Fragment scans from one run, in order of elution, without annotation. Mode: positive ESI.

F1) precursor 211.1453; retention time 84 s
above 25% of base peak:
98.051,115.052,137.061
5-25%:
110.057,111.072,114.081,117.051,123.114,140.050,160.804

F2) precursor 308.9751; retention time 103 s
above 25% of base peak:
101.001,107.075,110.045,117.071,135.042,157.014,269.160
5-25%:
271.786,300.848,302.742

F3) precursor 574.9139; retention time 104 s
above 25% of base peak:
308.123,310.936,420.909,438.925,443.926,472.906,496.885,514.915,537.913,558.927

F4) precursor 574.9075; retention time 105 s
above 25% of base peak:
384.953,420.914,435.904,438.929,443.944,454.902,514.906,532.908,537.899
5-25%:
340.952

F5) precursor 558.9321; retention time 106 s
above 25% of base peak:
312.971,404.930,422.944,424.935,427.955,438.910,445.978,468.981,480.932,521.939

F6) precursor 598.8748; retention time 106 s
above 25% of base peak:
464.950,467.034,480.876,485.910,508.919,538.869,556.878,558.870,561.924,563.888

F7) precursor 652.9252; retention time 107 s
above 25% of base peak:
514.902,532.913,537.912,574.905
5-25%:
308.921,349.954,496.897,555.930,575.898,578.946

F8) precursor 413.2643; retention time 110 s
above 25% of base peak:
413.270
5-25%:
266.965,301.147,303.143,307.091,324.026,337.218,345.946,385.212,406.043

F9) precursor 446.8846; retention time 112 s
above 25% of base peak:
253.875,287.112,305.069,308.121,320.143,383.257,386.983,399.109,404.907,420.877

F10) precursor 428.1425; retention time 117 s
above 25% of base peak:
278.085,296.095,428.138
5-25%:
105.042,148.065,260.071,266.116,279.192,297.099,301.107

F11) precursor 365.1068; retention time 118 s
above 25% of base peak:
365.108
5-25%:
110.077,123.064,126.110,286.016,295.249,304.128,316.045,346.316
below 5%:
363.368

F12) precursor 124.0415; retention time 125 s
above 25% of base peak:
108.043

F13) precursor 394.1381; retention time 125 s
above 25% of base peak:
262.093,394.136
5-25%:
119.042,127.064,263.092,264.102,268.102,392.177
below 5%:
293.061,374.180

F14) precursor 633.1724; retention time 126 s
above 25% of base peak:
136.061,268.104
5-25%:
269.107
below 5%:
137.063,270.107

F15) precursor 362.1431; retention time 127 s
above 25% of base peak:
284.099,285.106,362.138
5-25%:
118.084,122.056,124.042,134.054,157.084,284.975,345.108

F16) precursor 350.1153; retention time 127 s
above 25% of base peak:
108.040,126.062,136.057,137.058,268.106,270.102,288.992,350.115
5-25%:
124.036,124.074

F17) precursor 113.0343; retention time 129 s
above 25% of base peak:
58.682,101.836

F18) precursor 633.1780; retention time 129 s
above 25% of base peak:
136.062,268.105
5-25%:
137.061,269.109
below 5%:
179.789,270.131,304.974,391.091,404.952,419.022

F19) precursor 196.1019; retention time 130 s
above 25% of base peak:
91.051,94.038,95.025,96.045,106.084,107.055,117.073,122.054,124.041,137.059

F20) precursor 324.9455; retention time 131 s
above 25% of base peak:
108.039,113.033,121.039,125.117,130.034,136.069,264.120,297.141,308.135,323.071

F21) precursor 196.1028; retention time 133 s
above 25% of base peak:
91.048,107.046,109.067,137.059,138.052
5-25%:
93.060,95.035,116.094,133.055,154.093

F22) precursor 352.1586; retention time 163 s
above 25% of base peak:
124.097,133.092,136.078,137.048,173.064,234.252,278.088,302.168,322.094,350.107

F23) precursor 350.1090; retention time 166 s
above 25% of base peak:
94.026,113.059,124.032,125.090,136.062,137.091,152.096,269.119,348.161,348.262

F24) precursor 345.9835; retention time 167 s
above 25% of base peak:
136.061,268.105
5-25%:
119.036,269.105
below 5%:
105.079,109.046,124.062,137.068,284.245,317.018

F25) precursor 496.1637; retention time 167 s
above 25% of base peak:
136.060,268.105
5-25%:
137.064,269.103
below 5%:
119.037,127.069,175.049,278.019,377.994,383.074

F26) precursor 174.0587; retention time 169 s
above 25% of base peak:
102.043,103.056,104.058,128.049,130.064
5-25%:
91.048,101.037,129.041,146.057,147.061

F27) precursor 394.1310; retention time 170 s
above 25% of base peak:
262.092,394.137
5-25%:
114.966,121.031,148.985,191.989,261.969,264.101,279.000,316.949

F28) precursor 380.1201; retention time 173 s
above 25% of base peak:
98.089,121.908,152.047,175.074,203.069,248.090,283.981,301.040,362.978,363.136

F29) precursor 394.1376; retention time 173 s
above 25% of base peak:
262.092,394.136
5-25%:
119.056,263.100,276.021,279.005,317.004,317.092,352.060,358.216

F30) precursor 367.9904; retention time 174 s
above 25% of base peak:
91.046,96.076,113.049,120.054,121.061,128.069,130.076,146.060,288.968,308.970

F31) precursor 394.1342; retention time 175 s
above 25% of base peak:
262.094,394.132
5-25%:
98.060,132.052,149.039,186.087,263.100,264.104,279.003,297.078

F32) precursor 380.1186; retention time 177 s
above 25% of base peak:
110.064,113.030,122.054,248.090,286.002,336.097,362.191,363.119,364.280,380.117

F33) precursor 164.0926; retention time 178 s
above 25% of base peak:
105.067,122.051,164.094
5-25%:
95.040,106.069,107.093,123.057,130.064

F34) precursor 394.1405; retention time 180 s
above 25% of base peak:
262.098
5-25%:
150.069,263.090,299.071,331.078
below 5%:
149.021,278.989,281.933,315.949,318.000

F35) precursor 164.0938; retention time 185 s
above 25% of base peak:
96.061,105.069,108.034,119.033,123.064,129.051,164.090
5-25%:
95.056,107.034,120.044

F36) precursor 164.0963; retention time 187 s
above 25% of base peak:
94.031,105.061
5-25%:
95.054,106.051,106.083,107.039,109.044,119.062,162.089,164.093

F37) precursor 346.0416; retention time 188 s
above 25% of base peak:
136.074,268.100,285.007,300.037,303.022
5-25%:
132.990,146.058,314.121,326.042,346.046

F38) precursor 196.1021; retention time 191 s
above 25% of base peak:
91.052,94.039,102.093,107.051,109.070,110.058,113.124,117.061,134.062,137.056

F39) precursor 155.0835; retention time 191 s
above 25% of base peak:
127.089,155.080
5-25%:
99.234

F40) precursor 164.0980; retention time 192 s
above 25% of base peak:
94.031,105.075,106.111,107.033,120.037,121.044,122.056,124.998,144.883
5-25%:
152.018

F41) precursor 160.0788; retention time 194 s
above 25% of base peak:
102.045,103.061,115.053,116.054,130.065
5-25%:
105.066,117.040,118.058,131.069,142.060

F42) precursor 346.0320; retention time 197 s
above 25% of base peak:
108.062,136.065,268.109,284.998,303.020,326.025
5-25%:
110.060,127.036,139.128,301.032

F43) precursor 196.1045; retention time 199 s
above 25% of base peak:
91.048,94.034,109.062,119.050,137.059
5-25%:
107.058,108.937,110.054,125.095,127.083

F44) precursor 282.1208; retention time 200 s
above 25% of base peak:
94.042,95.054,96.045,108.044,110.096,117.060,119.036,136.069,177.072,280.101

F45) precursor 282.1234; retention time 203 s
above 25% of base peak:
94.038,95.059,103.050,109.061,110.047,123.070,132.075,133.061,150.082,282.123

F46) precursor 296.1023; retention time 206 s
above 25% of base peak:
100.107,101.109,120.040,136.060,210.107
5-25%:
102.091,128.042,130.059,135.119,162.062

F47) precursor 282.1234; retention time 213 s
above 25% of base peak:
94.036,108.045,123.064,150.080,282.122
5-25%:
106.047,110.038,119.035,124.076,154.092

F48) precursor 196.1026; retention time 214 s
above 25% of base peak:
91.051,109.062,137.060
5-25%:
92.049,94.039,107.047,110.059,119.049,138.065
below 5%:
121.072

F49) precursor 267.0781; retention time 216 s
above 25% of base peak:
91.053,107.045,113.962,117.058,119.034,120.047,121.062,124.071,125.097,136.059

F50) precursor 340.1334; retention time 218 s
above 25% of base peak:
112.018,113.026,127.054,136.057,148.056,155.049,280.107,306.154,322.066,323.129

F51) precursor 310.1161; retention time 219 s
above 25% of base peak:
95.057,104.049,107.032,115.045,128.070,130.075,266.970,268.042,291.137,295.103

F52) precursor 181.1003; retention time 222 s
above 25% of base peak:
91.050,94.063,97.076,103.043,110.053,121.064,137.078
5-25%:
108.016,121.881,146.952

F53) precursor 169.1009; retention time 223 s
above 25% of base peak:
98.058,126.051,128.070
5-25%:
93.042,94.059,96.057,98.893,113.028,115.076

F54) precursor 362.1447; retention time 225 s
above 25% of base peak:
130.062,362.144
5-25%:
97.031,101.044,107.043,109.051,127.032,230.107,297.039,322.100

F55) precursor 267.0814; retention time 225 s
above 25% of base peak:
92.055,95.079,100.067,107.060,108.058,113.068,120.036,134.045,136.067,265.112

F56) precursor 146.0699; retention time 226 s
above 25% of base peak:
112.021,115.032
5-25%:
65.099,113.027,130.970,131.076

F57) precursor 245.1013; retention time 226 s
above 25% of base peak:
98.055,125.072,181.094
5-25%:
107.056,110.015,114.062,120.108,153.106,169.099,182.096

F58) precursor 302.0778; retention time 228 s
above 25% of base peak:
97.061,136.072,138.083,139.134,153.043,256.072,266.088,274.077,275.162,284.098

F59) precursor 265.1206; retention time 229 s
above 25% of base peak:
107.054,249.100
5-25%:
92.017,99.031,100.075,106.056,113.041,116.050,141.050,148.068

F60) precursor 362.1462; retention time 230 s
above 25% of base peak:
362.143
5-25%:
120.038,186.079,187.085,230.108,284.146
below 5%:
101.023,131.065,287.095,299.116

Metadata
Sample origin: Streptomyces
Acquired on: micrOTOF-Q II
Preparation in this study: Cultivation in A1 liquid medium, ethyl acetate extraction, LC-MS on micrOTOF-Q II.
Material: bacterial culture extract
Medium: A1 liquid medium
Extract: ethyl acetate
Method: micrOTOF-Q II
Strain: BRB-033
Study: Marine Bacteria from Sao / Brazil
